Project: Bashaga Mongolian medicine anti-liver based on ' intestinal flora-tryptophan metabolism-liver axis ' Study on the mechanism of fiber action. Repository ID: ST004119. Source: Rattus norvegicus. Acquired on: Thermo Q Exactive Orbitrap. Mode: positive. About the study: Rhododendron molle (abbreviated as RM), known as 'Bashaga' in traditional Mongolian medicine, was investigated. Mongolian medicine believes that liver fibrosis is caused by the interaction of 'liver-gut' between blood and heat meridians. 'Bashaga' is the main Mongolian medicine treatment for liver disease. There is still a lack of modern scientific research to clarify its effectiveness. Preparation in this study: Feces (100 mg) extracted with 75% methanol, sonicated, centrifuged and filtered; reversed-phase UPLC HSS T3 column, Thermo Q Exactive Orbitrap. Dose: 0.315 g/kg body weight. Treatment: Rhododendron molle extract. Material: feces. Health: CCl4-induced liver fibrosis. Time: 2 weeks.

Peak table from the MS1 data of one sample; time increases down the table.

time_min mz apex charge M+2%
7.24 834.5079 8.7e5 - -
7.24 199.1479 8.0e5 - -
7.24 128.0495 7.9e5 - -
7.24 568.3397 7.7e5 - -
7.24 432.7865 7.5e5 - -
7.24 284.3308 6.9e5 - -
7.24 233.1535 6.2e5 - -
7.24 519.3291 5.1e5 - -
7.24 547.3610 4.5e5 - -
7.24 340.3211 4.5e5 - -
7.24 132.0808 4.3e5 - -
7.24 487.2869 3.5e5 - -
7.24 663.4438 3.1e5 - -
7.27 481.3288 1.8e6 - -
7.27 865.5322 8.7e5 - -
7.27 566.3208 8.1e5 - -
7.27 387.3257 8.0e5 - -
7.27 309.2055 7.8e5 - -
7.27 318.0980 7.6e5 - -
7.27 175.1117 7.5e5 - -
7.27 483.3084 7.2e5 - -
7.27 405.3143 7.1e5 - -
7.27 227.1792 6.6e5 - -
7.27 151.1117 6.5e5 - -
7.27 191.1430 5.8e5 - -
7.27 169.1222 5.7e5 - -
7.27 449.2876 5.7e5 - -
7.27 929.4797 5.7e5 - -
7.27 513.3553 5.3e5 - -
7.27 157.1012 5.2e5 - -
7.27 516.2334 5.1e5 - -
7.27 515.3708 5.0e5 - -
7.27 171.1166 4.7e5 - -
7.27 487.3040 2.9e5 - -
7.27 513.3194 2.8e5 - -
7.27 437.3263 2.1e5 - -
7.31 805.5584 1.9e6 - -
7.31 429.2403 1.4e6 - -
7.31 600.3571 1.1e6 1 -
7.31 497.3240 5.8e5 - -
7.31 213.1636 5.4e5 - -
7.31 193.1588 3.9e5 - -
7.31 447.3468 3.7e5 - -
7.34 409.3460 1.8e6 1 -
7.34 437.1702 9.0e5 - -
7.34 488.2299 8.6e5 - -
7.34 299.2578 6.9e5 - -
7.34 499.3400 5.5e5 - -
7.34 200.2271 3.1e5 - -
7.34 447.2037 3.1e5 - -
7.34 311.1850 3.0e5 - -
7.34 577.2328 2.9e5 - -
7.34 137.0961 2.1e5 - -
7.34 379.2989 1.9e5 - -
7.34 515.2976 1.9e5 - -
7.38 263.1641 2.3e6 - -
7.38 374.3262 1.3e6 - -
7.38 503.3705 8.6e5 - -
7.38 324.2718 6.7e5 - -
7.38 470.3625 6.4e5 - -
7.38 485.3245 4.4e5 - -
7.38 311.2213 3.9e5 - -
7.38 670.3637 3.2e5 - -
7.38 233.1899 2.8e5 - -
7.42 441.3725 1.9e6 1 -
7.42 273.2576 1.3e6 - -
7.42 293.2109 1.1e6 1 -
7.42 423.3618 9.1e5 - -
7.42 459.3832 7.6e5 - -
7.42 122.0273 6.9e5 - -
7.42 498.3271 6.3e5 - -
7.42 428.3241 3.6e5 - -
7.42 391.2455 3.5e5 - -
7.42 112.5199 3.3e5 - -
7.42 414.3577 3.0e5 - -
7.42 335.2193 2.2e5 - -
7.45 417.2960 2.0e6 1 -
7.45 358.3677 9.7e5 - -
7.45 330.3365 6.1e5 - -
7.45 359.1851 6.0e5 1 -
7.45 429.2997 3.4e5 - -
7.45 109.0228 2.7e5 - -
7.45 123.0406 2.4e5 - -
7.45 526.3009 2.4e5 - -
7.45 171.9930 2.0e5 - -
7.49 313.2735 2.1e6 - -
7.49 463.2817 1.5e6 1 -
7.49 421.3094 1.0e6 - -
7.49 281.2473 9.2e5 - -
7.49 443.3155 9.0e5 1 -
7.49 506.3841 6.7e5 - -
7.49 381.3151 6.5e5 - -
7.49 263.2369 6.5e5 - -
7.49 339.2522 5.0e5 - -
7.49 399.2859 4.9e5 - -
7.49 245.1535 4.7e5 - -
7.49 353.2665 4.7e5 - -
7.49 200.2275 4.5e5 - -
7.49 423.2891 4.0e5 - -
7.49 393.3149 3.7e5 - -
7.49 366.2672 3.5e5 - -
7.53 326.3779 1.2e6 - -
7.53 401.3416 1.2e6 1 -
7.53 449.3261 3.3e5 - -
7.53 419.3525 3.0e5 - -
7.53 456.3189 2.7e5 - -
7.53 377.3202 2.5e5 - -
7.53 209.0961 2.5e5 - -
7.53 184.0030 2.0e5 - -
7.56 407.3305 1.7e6 - -
7.56 367.2994 1.1e6 - -
7.56 496.3397 1.1e6 - -
7.56 462.2977 8.2e5 - -
7.56 381.2997 4.4e5 - -
7.56 437.3047 3.1e5 1 -
7.56 348.3260 2.6e5 - -
7.56 323.2578 2.2e5 - -
7.56 314.3416 1.9e5 - -
7.60 399.3257 1.8e6 1 -
7.60 485.2493 8.5e5 1 -
7.60 546.3566 2.2e5 - -
7.60 128.9509 2.1e5 - -
7.63 459.3468 9.3e5 - -
7.63 446.3085 7.2e5 - -
7.63 677.3709 6.0e5 - -
7.63 382.3170 4.5e5 - -
7.63 507.2310 3.6e5 - -
7.63 536.3766 2.4e5 - -
7.67 404.2827 2.6e6 1 -
7.67 351.2528 2.2e6 1 -
7.67 219.2107 1.5e6 1 -
7.67 672.4155 6.4e5 1 -
7.67 314.2769 4.1e5 - -
7.67 331.2842 3.9e5 - -
7.67 347.2208 3.5e5 - -
7.67 181.1587 2.5e5 - -
7.71 476.2747 2.5e6 1 -
7.71 457.3672 2.2e6 1 -
7.71 439.3570 1.8e6 1 -
7.71 436.2823 1.6e6 - -
7.71 683.5061 1.6e6 1 7
7.71 644.4211 9.7e5 1 -
7.71 504.3082 6.2e5 - -
7.71 421.3461 5.7e5 - -
7.71 333.2034 5.2e5 - -
7.71 273.2212 3.2e5 - -
7.71 484.3780 2.6e5 - -
7.71 153.1274 2.0e5 - -
7.71 130.1641 2.0e5 - -
7.71 313.2371 1.9e5 - -
7.74 383.3307 2.4e6 1 -
7.74 277.2161 1.5e6 - -
7.74 365.3203 4.3e5 - -
7.74 401.2878 3.7e5 - -
7.74 631.3585 1.9e5 1 -
7.78 325.2371 1.0e6 - -
7.78 371.2583 8.3e5 - -
7.78 197.1537 3.8e5 - -
7.78 407.2938 3.6e5 - -
7.78 459.3104 3.6e5 - -
7.78 253.2162 2.0e5 - -
7.82 339.2681 1.4e6 1 -
7.82 235.1692 1.2e6 - -
7.82 658.3999 9.6e5 1 -
7.82 291.1952 6.1e5 - -
7.82 189.1273 5.2e5 - -
7.82 411.3621 5.0e5 1 -
7.82 257.2110 4.7e5 - -
7.82 289.2159 3.9e5 - -
7.82 728.4050 3.2e5 - -
7.82 309.2058 3.2e5 - -
7.82 203.1430 2.4e5 - -
7.85 518.3215 1.4e6 1 -
7.85 389.3048 1.1e6 1 -
7.85 300.2537 7.5e5 - -
7.85 339.2891 5.7e5 - -
7.85 487.3756 2.7e5 - -
7.85 310.2374 2.4e5 - -
7.89 385.3464 1.3e6 1 -
7.89 417.3361 1.1e6 1 -
7.89 283.2455 5.7e5 - -
7.89 367.3359 4.6e5 1 -
7.93 443.1827 2.0e6 1 -
7.93 465.1650 8.6e5 - -
7.93 309.2421 6.1e5 - -
7.93 349.2348 5.6e5 - -
7.93 460.2093 4.7e5 - -
7.93 295.2630 4.2e5 - -
7.93 307.2263 3.7e5 - -
7.93 483.3084 2.5e5 - -
7.93 162.0550 2.3e5 - -
7.93 502.3590 1.9e5 - -
7.96 407.3307 1.7e6 1 -
7.96 473.3253 1.0e6 1 -
7.96 367.2994 1.0e6 - -
7.96 217.1951 9.3e5 - -
7.96 661.5240 8.4e5 1 -
7.96 461.3626 7.6e5 1 -
7.96 405.3516 6.6e5 - -
7.96 223.1692 3.4e5 - -
